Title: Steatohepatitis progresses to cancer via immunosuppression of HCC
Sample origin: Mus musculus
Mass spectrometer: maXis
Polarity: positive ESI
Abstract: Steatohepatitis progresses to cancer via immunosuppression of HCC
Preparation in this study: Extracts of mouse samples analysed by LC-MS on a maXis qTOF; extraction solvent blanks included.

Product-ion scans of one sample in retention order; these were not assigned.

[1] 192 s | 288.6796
86.0838 260
86.0979 632
103.0566 162
110.0722 465
111.0527 157
116.0706 999
120.0745 137
127.0911 137
138.0675 260
143.1265 230
149.0221 137
159.0514 162
175.1211 230
178.1310 152
186.1046 152
186.1695 171
188.0380 211
192.1875 181
211.1124 137
217.1516 132
223.1539 656
242.0808 132
251.1509 793
252.1519 220
270.1729 225
276.7959 162
279.0717 201
287.1325 181

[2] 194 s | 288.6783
84.0711 131
85.0867 144
86.0996 770
93.0454 114
110.0738 542
111.0730 250
116.0726 999
120.0829 500
121.1056 140
136.0744 182
162.0894 157
164.0783 135
166.1201 123
168.1521 114
173.1375 165
174.1076 110
175.1200 114
178.1378 144
195.1239 119
223.1555 415
224.1592 127
251.1492 356
267.1552 114
270.1248 148
271.0746 169
274.1890 131
282.1527 119
287.1443 140

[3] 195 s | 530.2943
86.0982 592
102.0559 129
116.0732 250
120.0819 545
126.0225 262
129.1024 248
143.1238 201
159.0925 172
169.0995 147
173.1294 176
177.1255 143
201.1227 237
211.1466 129
215.1377 386
217.1194 460
218.1203 150
227.1041 148
228.1351 186
229.1558 239
245.1271 127
247.1064 141
268.1689 262
316.1623 224
415.2280 156
527.2675 244
528.2659 147
528.3083 195
530.2905 999

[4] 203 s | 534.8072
86.0981 317
120.0812 48
129.1039 28
155.0792 31
158.0904 22
171.1127 63
172.1143 25
175.1174 57
187.1074 36
213.1589 19
227.1793 25
263.1400 21
269.1248 22
270.1070 82
284.1964 166
285.1968 22
341.1786 24
369.1781 39
393.2105 491
393.7125 164
394.2124 24
417.2423 32
449.7552 76
450.2561 56
516.3142 48
532.2785 47
533.2771 26
534.8077 999

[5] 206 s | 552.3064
86.0983 367
110.0704 158
120.0794 308
136.0752 219
143.1139 137
159.0818 129
171.1112 259
188.0697 240
199.1044 125
200.1426 228
201.1242 332
211.1431 195
215.1384 266
228.1341 181
229.1536 240
326.2033 519
342.1266 129
356.1477 141
383.2402 146
457.2708 153
467.2565 780
467.7530 304
526.9917 134
549.3193 417
549.8141 198
550.2958 403
550.7739 162
552.3066 999

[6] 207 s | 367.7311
84.0825 120
86.0975 999
102.0572 142
120.0789 394
129.1044 224
130.0681 233
132.1020 224
136.0825 167
157.1360 939
158.1351 123
162.1009 150
166.0636 353
183.0996 131
183.1479 115
185.1278 460
200.1404 170
201.1124 134
207.1235 118
227.1294 115
235.1165 714
258.1424 134
305.7057 150
306.1512 203
307.1625 112
339.2217 156
349.1744 167
353.6890 112
367.7341 260

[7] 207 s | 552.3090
86.0978 638
120.0804 430
129.1049 500
136.0767 236
143.1171 543
156.0784 310
171.1119 338
173.1279 279
180.1003 274
185.1260 261
187.1441 238
215.1376 464
228.1281 236
229.1181 356
229.1561 394
261.1580 230
326.2064 894
460.2499 230
467.2556 669
467.7713 236
478.2704 266
526.9954 228
549.2372 284
549.2811 428
549.3046 536
550.2698 681
550.3054 392
552.3120 999

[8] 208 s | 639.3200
86.0981 134
136.0743 91
147.0763 118
173.1282 81
200.1396 77
201.1220 89
211.1425 80
213.1226 87
213.1622 91
226.1225 77
228.1095 77
229.1551 80
237.1249 149
254.1501 128
255.1574 83
272.1584 140
284.1224 103
299.1711 110
327.2036 85
342.2026 233
361.1541 154
415.2157 182
505.2502 102
581.8107 80
636.3390 281
637.3110 128
637.3647 214
639.3174 999

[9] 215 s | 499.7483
86.0977 328
120.0790 174
129.1000 157
136.0742 162
143.1180 105
147.1103 167
159.0931 146
169.0986 92
171.1120 112
173.1315 179
187.1409 100
188.1431 83
197.1274 95
201.1221 574
215.1393 258
229.1164 195
229.1540 999
230.1588 128
244.1435 87
270.1773 131
278.1526 159
281.2288 91
330.1671 76
391.2418 81
466.2635 180
491.2375 90
497.7850 79
499.7458 126

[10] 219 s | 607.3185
86.0991 147
120.0819 313
159.0933 93
169.0961 89
195.1126 117
197.1277 118
199.1106 110
201.1218 109
211.1416 137
227.1788 87
229.1528 91
279.1322 999
280.1602 189
296.1605 112
323.1679 191
326.2372 90
331.1543 113
395.2252 105
428.2115 620
429.2127 215
526.2788 91
554.8012 130
598.8147 91
604.3676 207
605.2779 137
605.3182 133
605.3781 105
607.3221 217

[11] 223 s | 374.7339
86.0984 999
87.1040 113
110.0690 101
117.0574 101
120.0820 708
121.0685 98
129.1003 260
130.0827 107
132.1012 313
143.1205 116
147.1144 159
159.0887 202
174.1352 159
199.1819 254
211.1523 104
214.1618 113
215.1194 159
227.1707 242
235.1048 132
263.1195 107
277.7877 150
288.6899 141
352.8501 126
353.1564 144
353.2870 110
357.2576 123
373.1841 101
374.7347 708

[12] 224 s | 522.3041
84.0828 155
86.0967 423
120.0795 504
129.1055 366
136.0751 504
141.1039 169
147.1120 212
157.0956 201
185.1664 157
199.1071 136
200.1404 201
213.1592 466
223.1071 999
227.1725 155
229.1178 136
234.1213 134
251.0992 309
259.1845 138
393.2243 173
405.7650 260
406.2590 293
516.7715 157
519.7304 134
519.7648 132
520.2990 169
520.3368 138
520.7706 252
522.3000 468

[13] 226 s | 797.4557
120.0813 101
155.0823 89
197.1272 132
212.1026 86
217.1372 121
227.1039 205
244.1646 85
245.1248 82
279.1245 87
300.1555 91
395.1891 81
441.2511 123
455.2564 97
554.3475 105
571.2481 112
583.3248 87
584.3282 86
682.3948 162
683.3881 132
698.3920 181
699.4070 97
793.4199 151
793.8772 90
794.4031 145
795.4030 186
795.6648 168
795.8934 106
797.4510 999

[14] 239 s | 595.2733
86.0962 55
96.1171 32
126.0208 81
159.0935 34
159.1159 34
213.1708 31
215.1346 33
227.1399 31
229.1622 42
337.2510 49
346.1837 34
452.2001 37
462.2640 188
463.2694 83
480.2655 70
500.2149 68
518.2226 70
519.2293 51
536.2344 267
537.2318 96
554.2476 999
555.2525 183
556.2418 91
572.2546 286
573.2581 112
591.8650 32
592.3000 49
593.3432 36

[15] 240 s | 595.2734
86.0993 32
129.1047 26
147.0769 38
159.0906 32
171.1160 37
185.1326 37
188.0685 27
223.9889 31
240.1752 24
296.2014 23
319.2680 24
337.2455 39
462.2676 168
463.2760 60
480.2758 67
500.2145 26
502.2075 36
518.2312 87
536.2355 327
537.2363 130
554.2474 999
555.2463 259
556.2439 59
572.2534 290
573.2565 68
574.2538 44
575.2717 31
595.2806 31

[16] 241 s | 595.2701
126.0223 91
127.0870 33
133.1018 38
157.1407 28
187.0712 31
208.0600 34
213.1629 33
223.1448 34
337.2492 65
462.2662 236
463.2772 43
480.2788 66
481.2748 42
482.1942 32
498.2942 62
500.2110 61
500.3101 32
518.2314 67
536.2366 384
537.2333 58
538.2297 33
554.2450 999
555.2489 337
556.2406 151
557.2488 29
572.2576 299
573.2598 150
574.2491 48

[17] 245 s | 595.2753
86.0965 30
126.0217 39
173.1264 30
200.1364 27
211.1455 33
227.1495 31
337.2550 60
462.2667 153
463.2666 68
480.2751 59
498.2894 65
499.2960 35
500.2113 52
518.2239 159
519.2273 55
536.2357 396
537.2343 82
538.2314 55
552.2221 103
553.2197 27
554.2440 999
555.2461 254
556.2378 62
570.1929 26
570.2432 53
572.2576 480
573.2557 149
574.2626 63

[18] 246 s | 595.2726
126.0219 65
213.1225 30
213.1701 31
227.1434 38
337.2493 49
462.2723 165
463.2664 30
480.2789 97
498.2875 36
500.2138 83
518.2278 100
519.2264 66
534.2199 45
536.2332 272
537.2355 63
552.2307 253
553.2350 81
554.2467 999
555.2499 219
556.2582 72
557.2449 41
558.2388 31
570.2401 130
571.2413 30
572.2561 662
573.2568 154
574.2417 38
581.5936 34

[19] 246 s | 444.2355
76.0434 66
86.0982 324
87.0994 92
116.0723 999
136.0763 73
147.0596 73
155.0806 73
160.1296 66
167.1606 120
175.1209 73
189.0782 61
199.0869 71
210.1488 66
215.1373 101
216.1488 120
217.1298 115
227.1818 66
244.2956 80
257.1212 68
257.1604 61
263.1123 80
271.1325 75
281.0949 61
330.6681 110
341.2216 61
365.2199 155
390.2600 66
426.1850 122

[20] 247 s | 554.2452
120.0783 24
126.0210 30
148.0038 26
159.1114 32
193.0899 39
199.1464 25
211.0967 28
211.1384 35
229.1530 53
282.0303 25
358.1028 28
462.2688 42
480.2753 52
481.2823 51
498.2750 34
500.2124 50
516.2115 64
518.2290 97
519.2258 33
520.2316 31
534.2244 88
535.2250 68
536.2365 235
537.2388 71
538.2291 48
552.2304 515
552.3727 45
554.2458 999

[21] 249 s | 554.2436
86.0984 81
120.0807 35
121.0834 44
215.1388 28
229.1544 49
266.0371 28
308.0851 28
337.2587 26
338.2475 23
342.2454 27
462.2660 46
480.2804 47
481.2776 36
498.2810 27
500.2134 44
500.2481 29
501.2191 30
516.2048 41
518.2279 110
519.2222 30
520.2160 25
534.2219 165
535.2221 40
536.2352 334
537.2313 65
537.2777 42
552.2285 810
554.2435 999

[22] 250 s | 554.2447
86.0976 49
88.0425 28
120.0892 37
129.1048 38
163.9765 26
187.1423 47
199.1400 53
201.1311 29
213.1541 28
229.1557 37
233.1641 31
250.1161 28
358.1027 56
406.0897 27
480.2803 51
488.2069 28
500.2148 70
501.2198 34
516.2067 80
518.2214 94
519.2328 65
534.2212 261
535.2221 135
536.2363 309
537.2317 81
551.3140 29
552.2311 999
554.2455 869

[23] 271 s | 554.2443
205.9794 6
222.9794 18
238.0067 7
252.0224 6
416.1836 10
444.1500 6
446.1710 6
448.2068 8
464.1842 7
476.3805 8
481.2830 9
485.1832 8
489.3328 9
500.2159 145
501.2222 26
502.2351 10
516.1967 11
518.2250 150
519.1182 6
519.2258 50
520.2197 12
536.2385 105
537.2360 21
538.2349 11
538.2770 7
548.4521 6
552.2418 7
554.2454 999

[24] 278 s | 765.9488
126.0211 79
173.1273 66
208.0630 105
213.1587 51
227.1434 91
227.1778 70
237.1615 56
300.1354 52
319.2467 104
337.2558 374
338.2578 108
462.0630 47
462.2675 999
463.2705 269
464.2704 127
466.2729 51
480.2804 278
481.2845 87
482.2847 53
498.2855 293
499.2864 103
500.2199 48
505.7466 60
516.3036 195
517.3083 81
536.2336 46
554.2449 206
555.2420 46

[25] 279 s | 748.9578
126.0264 58
161.1377 62
187.1455 47
194.8409 56
200.1473 81
227.1472 80
253.2234 48
319.2391 54
320.2496 70
337.2507 246
338.2473 66
354.1746 53
395.1621 71
430.2987 58
461.6896 47
462.2677 999
463.2681 236
464.2747 70
465.2743 62
469.1929 49
480.2777 328
481.2779 67
498.2843 259
499.2782 58
516.3013 302
712.1442 50
747.2430 52
747.4343 52

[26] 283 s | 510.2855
126.0190 207
131.0842 144
133.0998 121
137.0381 121
157.1004 192
191.1075 121
199.1451 250
201.1621 170
207.1395 124
208.0643 248
213.1648 142
227.1418 175
227.1797 182
329.2397 134
333.2111 119
337.2516 344
353.2449 266
355.2660 111
371.2507 218
411.2462 114
412.2424 116
429.2696 126
462.2617 299
492.2764 344
493.2817 200
496.2791 283
508.2568 124
510.2898 999

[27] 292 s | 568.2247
225.1700 27
355.2646 99
373.2758 61
375.2162 29
393.2090 208
394.2154 50
411.2199 445
412.2242 91
429.2311 327
430.2391 86
447.2416 292
448.2445 26
465.2553 105
466.2534 54
491.1746 39
509.1907 161
510.1897 61
527.1985 567
528.2092 328
529.2026 48
530.2015 32
531.1982 33
545.2080 999
546.2120 183
547.2184 90
554.3311 28
565.0803 28
566.2495 30

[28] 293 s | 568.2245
86.0986 24
319.2466 20
355.2617 59
356.2625 23
373.2726 69
393.2083 111
394.2125 40
411.2208 315
412.2228 92
429.2307 202
430.2353 25
447.2404 138
448.2413 31
465.2482 48
487.2990 26
491.1698 22
509.1833 62
527.1979 406
528.1998 106
529.1942 29
545.2078 999
546.2128 208
547.2108 58
549.2130 20
565.3439 21
568.2245 27

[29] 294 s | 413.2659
84.0793 48
86.1008 114
121.1031 56
130.0514 54
151.1153 66
155.0709 62
171.0269 60
184.1306 50
199.1487 52
202.1030 50
203.1062 72
208.1227 54
215.1384 50
219.1111 56
239.1731 78
251.1288 56
251.1635 52
255.0778 54
274.1320 50
277.2206 54
311.2365 50
323.1398 58
332.2068 50
335.1674 60
386.2816 50
393.1944 52
397.3103 50
413.2630 999

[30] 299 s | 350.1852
76.0387 159
85.0521 121
91.0533 125
95.0915 146
98.9676 150
109.1012 171
111.0108 150
119.0474 134
130.0522 113
130.0858 130
131.0482 163
142.0315 121
144.1027 163
173.1100 192
179.0447 134
189.1637 121
219.1391 117
224.0954 121
234.1490 180
236.1469 113
302.1731 134
305.2155 117
309.3624 146
310.6666 117
324.1660 117
334.1822 117
348.1969 138
350.1870 999

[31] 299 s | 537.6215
86.0983 432
129.1041 292
136.0762 648
141.1055 141
156.1001 102
158.0898 111
175.1231 108
201.1231 999
202.1232 197
217.0834 132
229.1194 396
230.1230 101
231.0992 113
249.1620 197
251.1028 102
260.1390 91
287.1299 95
355.2624 195
373.2698 112
380.1452 158
391.2794 122
405.2046 112
411.2546 95
518.2904 197
519.2931 133
531.6191 427
531.9589 381
537.6183 556

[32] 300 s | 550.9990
86.0991 312
110.0732 220
126.0231 177
129.1050 151
131.0820 292
159.0758 355
167.0944 168
171.1132 230
178.1343 256
195.0844 161
197.0760 187
199.1852 145
201.1211 168
254.1242 145
260.1942 266
355.2614 509
367.2117 148
373.2697 250
395.2078 171
412.2305 148
425.2319 145
430.3020 220
448.7254 155
496.2193 148
498.3015 197
544.9983 168
549.2944 253
550.9972 999

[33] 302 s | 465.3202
84.0838 145
135.1183 235
136.0848 235
153.0641 176
159.1147 249
176.0982 145
181.0977 271
187.1101 230
215.1794 154
227.1396 330
242.1950 208
253.1978 217
337.2486 687
338.2596 294
355.2381 158
355.2632 190
360.1916 199
384.2409 154
405.2771 167
429.2975 719
430.3017 240
445.2912 208
447.3059 999
448.3250 664
450.3306 240
462.7705 276
463.2744 158
465.3180 674

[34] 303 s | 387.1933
111.0877 100
124.1221 86
139.0229 113
141.0159 86
145.0601 208
148.8670 113
165.2093 108
179.0603 113
197.1350 95
208.1699 764
225.1285 97
231.0983 86
247.1644 86
266.1547 373
291.1735 95
293.9643 113
294.1528 999
318.2303 92
341.1288 97
343.6754 113
351.2281 89
353.2415 194
369.1810 521
370.1864 105
371.2735 89
372.2617 140
375.2041 89
387.1955 440

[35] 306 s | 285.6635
95.0880 179
109.1022 108
118.0382 133
145.0984 123
159.0881 126
159.1153 111
188.1117 108
191.1063 130
196.1023 197
197.1055 182
203.1025 133
206.1152 197
211.1164 108
215.1161 237
224.1241 999
229.0782 166
232.9042 111
233.1279 521
242.1370 305
251.1392 441
255.1036 120
260.1456 487
265.1086 130
265.1358 120
269.1074 126
269.1497 151
272.1588 435
274.1658 194

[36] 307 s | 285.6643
79.0568 173
81.0737 173
145.0987 146
171.1133 125
174.0959 99
175.0885 94
175.1451 107
176.0791 102
187.1057 110
189.0543 115
192.0807 131
197.1072 102
198.1066 94
199.1518 183
203.1009 128
206.1147 275
209.1246 115
215.1205 732
219.0673 99
224.1245 999
225.1241 128
233.1317 701
234.1295 123
242.1339 505
251.1372 327
260.1439 594
263.1555 201
272.1590 426

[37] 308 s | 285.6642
95.0876 125
110.9950 110
121.1024 163
159.1139 209
190.0949 137
191.0999 110
196.0938 209
197.1106 198
199.1473 129
206.1100 369
213.1647 152
215.1183 676
215.1706 118
224.1246 999
228.1422 140
233.1282 585
239.0917 140
239.1592 152
242.1332 562
245.1447 179
247.8175 129
251.1379 859
260.1389 931
261.1428 186
263.1503 125
269.1514 266
272.1547 627
283.1625 140

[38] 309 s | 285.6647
83.0888 189
95.0866 165
121.1048 149
161.1325 141
179.0596 145
183.0858 133
192.0959 129
196.0945 254
197.1063 278
200.1109 125
206.1141 137
210.1294 157
215.1247 435
224.1251 999
233.1311 359
241.1304 157
242.1382 725
243.1214 165
251.1037 137
251.1403 794
260.1163 254
260.1416 411
263.1521 415
264.7607 141
269.1021 165
272.1601 318
281.1230 145
283.1560 230

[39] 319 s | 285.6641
81.0730 124
95.0862 54
147.1138 77
159.1197 70
164.0768 82
176.0767 109
186.1194 58
196.0945 55
198.0925 48
206.1143 166
211.1147 47
215.1187 340
224.1248 999
225.1302 50
233.1297 751
241.1250 86
242.1341 78
251.0307 51
251.1348 47
254.1452 69
260.1494 97
262.8113 64
263.1483 116
272.1225 57
272.1554 391
273.1515 43
274.1568 117
283.1638 79

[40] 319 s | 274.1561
85.0656 381
97.0925 229
121.1068 305
137.0519 270
156.0895 236
172.0995 229
173.0722 208
185.0854 208
191.1127 257
197.1090 375
200.1086 222
202.1090 215
205.0859 222
213.0804 389
215.0917 291
223.1124 201
224.1233 999
225.1273 257
233.1335 611
242.1346 354
245.1315 201
251.1421 264
262.8657 257
262.8840 298
263.1488 493
264.1270 208
272.1563 624
274.1581 278

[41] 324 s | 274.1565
81.0710 131
83.0876 160
112.9667 136
136.1197 164
153.0677 197
154.9882 178
164.0754 155
179.1466 178
187.0873 141
191.1017 169
197.0543 174
199.0386 127
199.0609 136
203.1024 408
204.8069 267
205.0918 136
206.1200 249
211.1194 150
215.1212 699
223.8229 131
224.1255 999
233.1280 394
245.1393 277
251.1012 160
251.1390 131
260.1382 136
261.1431 220
263.1450 197

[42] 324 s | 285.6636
85.0663 71
95.0875 82
137.0581 49
189.0829 51
190.0927 67
193.1069 74
196.1012 73
200.1129 79
205.0933 57
206.1128 205
207.1176 54
209.1182 55
215.1184 578
220.1179 53
223.1163 146
224.1239 999
233.0952 68
233.1302 623
242.1360 108
245.1406 62
251.1445 84
254.1530 76
260.1422 101
262.8478 60
263.1505 400
272.1543 768
274.1504 83
283.1606 65

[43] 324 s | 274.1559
85.0698 106
98.9776 91
117.0702 91
131.0881 113
165.1016 113
191.0895 95
195.1433 113
208.1077 91
212.1047 99
215.1190 99
216.1267 102
223.1650 106
224.1242 487
226.1300 91
228.1568 205
232.1110 198
233.1334 999
242.1331 370
245.1462 143
251.1390 220
254.1906 121
255.1501 165
260.1440 121
263.1500 421
264.0731 113
264.1285 198
271.1240 132
272.1519 395

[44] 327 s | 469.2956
135.1159 46
147.1164 50
161.1313 74
337.2495 55
355.2608 151
373.2677 80
411.2349 64
419.2657 94
428.2697 48
429.2265 213
430.2337 107
431.2705 108
432.2791 49
436.2664 56
437.2761 362
437.7774 186
438.2733 77
446.2773 970
446.7783 427
447.2412 999
448.2462 223
448.7841 179
449.2459 53
449.2851 47
457.7856 185
458.2884 70
458.7887 50
465.2589 72

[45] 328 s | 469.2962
146.0981 48
159.1121 52
355.2618 220
356.2623 51
373.2878 75
374.2612 47
411.2241 95
419.2597 73
419.7611 56
429.2316 252
429.2488 242
430.2339 55
431.2792 95
436.2693 71
437.2755 234
437.7727 175
445.2688 192
445.7738 107
446.2799 999
446.7800 533
447.2422 622
447.7859 94
448.2466 262
449.2908 54
457.7867 100
463.2435 75
465.2499 96
466.3076 66

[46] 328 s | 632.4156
79.9521 88
87.0570 106
145.1001 138
187.1567 90
201.1266 113
207.1345 90
261.1839 99
272.2050 109
309.2207 111
327.1610 95
338.2080 131
355.2513 113
373.2752 109
411.2305 262
429.2329 427
443.2073 90
445.2276 113
447.2385 545
448.2379 176
463.2343 142
464.2867 140
502.3308 142
538.2524 291
557.2556 160
622.3997 117
630.2968 192
630.3705 102
632.4141 999

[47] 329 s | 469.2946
131.0899 82
353.2463 115
355.2616 188
373.2732 74
410.2530 72
411.2188 75
427.7648 88
428.2736 126
429.2595 896
430.2343 148
430.2665 111
431.2775 182
436.2635 144
437.2682 204
445.2324 86
445.2748 285
445.7745 266
446.2775 999
446.7469 85
446.7829 262
447.2414 440
448.2439 164
448.2892 83
449.2470 87
449.2925 74
457.7857 83
458.2891 110
463.2625 89

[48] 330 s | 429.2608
117.0666 28
135.1145 43
144.0859 23
147.1201 23
157.0176 25
165.1021 35
171.1182 22
203.1791 21
217.1676 21
224.1239 19
260.1705 27
272.1683 21
279.2144 21
287.2062 23
295.2486 21
351.1172 27
355.2624 21
356.2794 29
373.2778 46
374.2695 37
389.1420 30
413.2010 29
414.3031 37
418.2693 29
426.3243 29
427.1937 32
427.2607 66
429.2581 999

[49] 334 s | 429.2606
99.0481 27
109.0984 20
122.0733 20
126.0232 40
134.1102 26
145.0424 19
149.1329 24
199.1831 20
232.1228 19
234.1602 28
238.0928 28
245.7235 28
251.1846 18
299.1451 26
316.1962 22
347.1467 20
353.2527 45
355.2539 20
375.2714 25
384.2445 20
386.2039 20
392.2815 19
395.8714 28
412.2529 21
427.2426 32
427.2695 29
427.3062 34
429.2605 999

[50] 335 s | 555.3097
86.0989 199
119.0854 159
120.0820 98
129.1024 170
131.0807 79
133.0989 100
136.0865 78
145.1094 97
147.1161 85
156.0798 79
157.1709 78
164.0375 89
183.0836 134
202.9902 79
267.2053 104
327.2205 89
333.2018 98
420.3114 78
502.3167 115
504.3190 231
513.2780 85
518.2744 93
519.2939 79
520.3065 76
520.3417 119
522.3204 83
538.3546 85
555.3044 999

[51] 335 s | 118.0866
102.0528 40
118.0867 999
